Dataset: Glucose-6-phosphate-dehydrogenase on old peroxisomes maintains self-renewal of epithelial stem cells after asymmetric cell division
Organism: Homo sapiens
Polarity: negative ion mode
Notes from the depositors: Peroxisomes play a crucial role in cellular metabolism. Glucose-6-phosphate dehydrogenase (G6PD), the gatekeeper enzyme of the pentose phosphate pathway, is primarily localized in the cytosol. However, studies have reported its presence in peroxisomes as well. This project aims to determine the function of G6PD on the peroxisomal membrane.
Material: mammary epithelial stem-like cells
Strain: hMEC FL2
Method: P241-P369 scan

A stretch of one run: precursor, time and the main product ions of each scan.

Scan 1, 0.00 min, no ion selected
772.6000   75
792.0000   76
808.7000   80
809.9000   76
816.1000   75
816.8000   75
819.9000   100
824.5000   75
834.7000   75
852.6000   76
866.5000   75
868.0000   76
872.6000   75
878.2000   76
886.6000   75
890.5000   75
891.2000   75
915.4000   75
916.1000   75
944.8000   75

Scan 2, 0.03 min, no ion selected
771.6000   67
776.5000   78
781.7000   67
794.1000   67
800.3000   67
807.3000   100
808.8000   67
832.1000   67
840.0000   67
843.8000   67
844.5000   67
848.4000   67
852.6000   78
862.4000   67
877.1000   67
881.0000   67
906.6000   67
924.5000   67
932.9000   67
943.8000   67

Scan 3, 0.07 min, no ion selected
752.7000   74
766.1000   72
780.7000   72
810.2000   72
817.9000   72
821.9000   72
828.1000   73
836.5000   72
842.9000   72
846.7000   72
872.2000   72
880.6000   72
886.2000   72
896.4000   72
898.7000   76
904.9000   72
921.8000   100
929.2000   73
933.6000   72
945.9000   72

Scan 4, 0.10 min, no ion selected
753.0000   74
773.5000   99
777.5000   58
781.5000   58
782.1000   58
788.1000   77
800.0000   59
814.7000   58
822.0000   100
825.6000   58
831.1000   58
850.4000   58
854.3000   58
868.4000   58
895.4000   59
899.3000   59
924.2000   59
936.6000   58
942.8000   59
945.2000   58

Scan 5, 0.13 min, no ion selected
753.4000   80
790.6000   80
796.9000   80
799.0000   94
803.8000   80
805.3000   80
821.8000   80
834.1000   80
836.5000   80
840.3000   80
841.0000   80
858.9000   80
867.3000   80
877.5000   80
898.6000   80
902.4000   80
906.9000   80
914.7000   80
932.4000   100
945.8000   80

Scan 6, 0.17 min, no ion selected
750.2000   74
765.1000   100
768.9000   75
775.7000   75
783.5000   75
793.7000   75
811.1000   77
812.3000   75
820.1000   99
830.8000   74
849.5000   74
856.4000   75
864.3000   75
874.3000   75
882.7000   75
886.6000   75
891.8000   83
901.3000   75
911.5000   75
930.8000   75

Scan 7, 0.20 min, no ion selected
755.5000   77
765.6000   77
771.9000   77
792.7000   84
809.8000   76
827.7000   76
840.1000   77
857.1000   76
858.6000   76
864.9000   77
879.6000   77
884.2000   76
905.8000   100
908.3000   77
916.9000   76
917.8000   98
920.7000   76
926.9000   77
933.1000   76
945.5000   76

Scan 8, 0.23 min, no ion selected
752.2000   66
762.6000   73
774.3000   68
781.7000   66
785.6000   66
795.8000   66
800.4000   66
812.0000   67
816.2000   84
849.0000   100
851.5000   66
862.4000   67
876.4000   66
880.3000   67
887.2000   66
905.1000   66
907.3000   66
917.5000   66
942.4000   66
949.3000   66

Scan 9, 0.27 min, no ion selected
759.7000   96
765.4000   71
769.3000   81
774.1000   71
792.3000   93
796.5000   71
815.1000   71
825.9000   71
839.9000   71
847.9000   77
852.3000   71
858.7000   100
867.0000   70
877.1000   70
889.5000   70
902.6000   71
914.3000   71
925.5000   76
929.0000   70
939.9000   70

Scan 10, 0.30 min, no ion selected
767.2000   100
768.4000   73
788.0000   77
793.3000   73
805.7000   73
811.9000   73
820.3000   73
830.5000   74
838.9000   73
856.0000   73
875.5000   88
878.7000   98
882.4000   73
886.3000   73
892.5000   73
893.2000   73
919.6000   73
923.5000   73
929.7000   73
948.3000   73

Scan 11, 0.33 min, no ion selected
761.4000   61
765.3000   61
772.3000   61
784.6000   61
804.9000   61
809.5000   61
821.8000   61
828.0000   61
845.9000   61
846.6000   61
854.3000   61
870.8000   97
880.0000   79
881.4000   64
883.2000   61
897.8000   61
908.6000   61
917.8000   100
920.3000   61
945.1000   61

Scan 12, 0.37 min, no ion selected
751.9000   82
755.8000   82
762.1000   83
781.4000   83
795.3000   82
799.3000   83
805.5000   83
807.7000   83
811.7000   83
817.9000   83
855.3000   100
869.3000   100
876.0000   83
894.6000   82
898.5000   82
904.7000   82
917.2000   83
923.4000   82
943.1000   85
944.5000   82

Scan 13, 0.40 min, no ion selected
753.3000   68
761.2000   69
771.9000   68
789.8000   68
793.7000   84
815.3000   69
816.9000   68
830.0000   68
837.8000   69
841.7000   68
845.7000   69
851.9000   69
857.4000   100
858.9000   68
902.3000   69
914.6000   69
922.4000   69
932.5000   69
938.7000   68
940.9000   69

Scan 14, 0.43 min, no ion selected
781.1000   83
791.2000   83
793.5000   84
795.1000   83
801.3000   84
805.2000   84
817.6000   83
823.8000   84
838.5000   84
842.4000   83
861.1000   83
863.5000   83
868.0000   84
877.8000   100
885.9000   84
923.1000   83
927.6000   94
936.2000   84
937.8000   84
945.7000   100

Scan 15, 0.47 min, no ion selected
754.7000   70
758.6000   71
764.9000   70
771.0000   71
771.7000   71
779.5000   71
835.3000   70
839.3000   70
841.7000   71
845.5000   71
846.2000   70
857.9000   71
864.1000   70
887.4000   100
908.2000   71
916.0000   70
934.5000   71
938.5000   70
940.6000   78
944.7000   71

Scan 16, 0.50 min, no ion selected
761.7000   84
767.8000   83
774.0000   84
792.8000   99
795.1000   83
798.9000   84
799.6000   83
811.2000   84
818.2000   84
861.6000   83
864.4000   100
874.0000   83
875.6000   83
886.5000   83
888.0000   84
891.9000   84
894.4000   83
904.3000   84
910.5000   84
917.4000   83

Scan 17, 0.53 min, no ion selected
756.9000   100
758.5000   78
766.9000   78
771.5000   78
773.0000   78
789.4000   78
814.3000   78
815.0000   78
822.9000   78
826.7000   78
833.6000   78
839.1000   78
845.3000   78
851.5000   78
888.7000   78
903.7000   93
913.5000   78
922.2000   78
932.1000   78
938.3000   78

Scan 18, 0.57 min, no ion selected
780.7000   65
793.1000   76
800.9000   65
804.8000   65
823.4000   65
825.9000   66
833.2000   74
834.2000   65
855.2000   66
871.5000   65
875.3000   65
879.3000   65
881.6000   65
885.5000   65
897.9000   66
900.2000   65
913.7000   100
915.3000   72
918.8000   65
929.0000   65

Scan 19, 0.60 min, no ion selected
758.9000   86
776.8000   86
786.8000   100
791.5000   86
795.4000   86
801.6000   86
821.0000   87
851.3000   86
863.7000   86
868.3000   86
888.5000   86
890.7000   86
894.6000   86
900.9000   86
919.5000   86
920.2000   86
921.8000   86
930.3000   86
938.1000   86
943.2000   88

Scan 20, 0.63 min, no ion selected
751.1000   64
755.0000   65
769.7000   65
779.8000   64
787.2000   92
807.1000   65
819.5000   64
823.3000   65
838.1000   100
848.1000   65
856.9000   73
860.4000   64
861.2000   65
873.6000   64
877.4000   64
881.3000   64
883.6000   64
922.8000   96
928.1000   68
937.7000   84

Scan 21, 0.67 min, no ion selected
752.5000   69
764.2000   69
772.2000   84
785.7000   74
786.7000   93
808.3000   69
847.3000   69
858.6000   84
863.5000   69
865.7000   69
872.1000   78
895.0000   100
900.7000   69
913.3000   72
913.9000   69
921.1000   71
923.0000   95
932.4000   69
937.6000   91
944.2000   69

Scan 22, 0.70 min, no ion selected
754.9000   62
767.2000   62
791.3000   92
805.1000   62
809.0000   62
817.5000   62
820.3000   69
830.0000   62
854.1000   62
868.6000   80
898.7000   100
903.7000   62
904.5000   62
906.0000   62
909.9000   62
916.7000   64
922.4000   77
933.8000   97
940.9000   62
947.1000   62

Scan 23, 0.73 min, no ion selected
760.1000   76
807.4000   76
808.2000   76
811.3000   79
820.5000   76
857.8000   76
869.5000   76
875.7000   76
881.9000   76
890.3000   76
895.0000   76
900.5000   76
912.9000   76
919.1000   76
919.8000   76
931.5000   76
932.2000   76
940.2000   76
942.3000   76
947.4000   100

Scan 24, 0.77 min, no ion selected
757.1000   75
763.1000   75
769.5000   75
806.5000   75
836.0000   75
837.5000   75
839.8000   75
843.9000   75
853.9000   76
855.5000   96
856.4000   75
858.1000   100
868.8000   75
891.1000   75
904.2000   75
922.1000   75
922.9000   84
930.6000   75
934.5000   75
935.2000   75

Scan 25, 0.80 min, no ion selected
757.7000   57
763.8000   57
766.2000   57
788.6000   57
789.4000   57
825.2000   65
825.9000   57
839.0000   57
844.5000   57
856.9000   57
876.3000   57
892.5000   57
900.3000   57
901.0000   57
902.6000   57
906.5000   57
914.3000   100
919.0000   57
936.6000   57
943.7000   57

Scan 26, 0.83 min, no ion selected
750.5000   83
754.4000   83
756.7000   83
760.6000   83
780.0000   83
783.8000   83
785.5000   83
787.9000   83
791.7000   83
797.9000   83
800.3000   83
816.5000   83
849.7000   83
854.4000   83
855.3000   100
890.9000   83
903.4000   83
911.8000   83
928.9000   83
946.8000   83

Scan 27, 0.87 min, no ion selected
751.9000   57
776.1000   57
782.3000   57
784.5000   57
790.9000   57
800.9000   57
803.1000   57
804.5000   80
831.9000   56
844.9000   57
850.5000   57
857.5000   64
868.0000   62
869.1000   57
869.8000   57
913.2000   57
916.8000   100
921.0000   57
931.1000   57
944.3000   57

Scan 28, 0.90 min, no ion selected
750.3000   64
755.0000   64
756.5000   64
766.7000   64
783.9000   100
787.4000   92
821.8000   65
834.8000   64
835.6000   64
841.1000   63
848.0000   64
849.5000   64
874.0000   65
885.2000   64
893.2000   64
909.3000   64
915.5000   64
922.4000   84
927.9000   63
946.5000   64

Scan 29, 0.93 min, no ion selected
753.3000   56
757.2000   56
759.7000   56
772.1000   56
773.6000   100
775.9000   56
789.0000   56
801.4000   56
806.9000   56
809.1000   56
813.1000   56
826.2000   56
834.0000   56
850.3000   56
859.0000   56
881.4000   56
883.7000   56
889.8000   56
893.7000   56
937.8000   56

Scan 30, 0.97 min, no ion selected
761.0000   76
762.5000   99
778.9000   77
781.2000   76
791.3000   76
792.0000   76
793.5000   76
804.5000   76
816.1000   76
818.3000   76
832.5000   100
835.4000   76
841.6000   76
859.0000   99
859.6000   76
862.0000   76
905.4000   94
922.2000   77
934.0000   76
946.4000   77
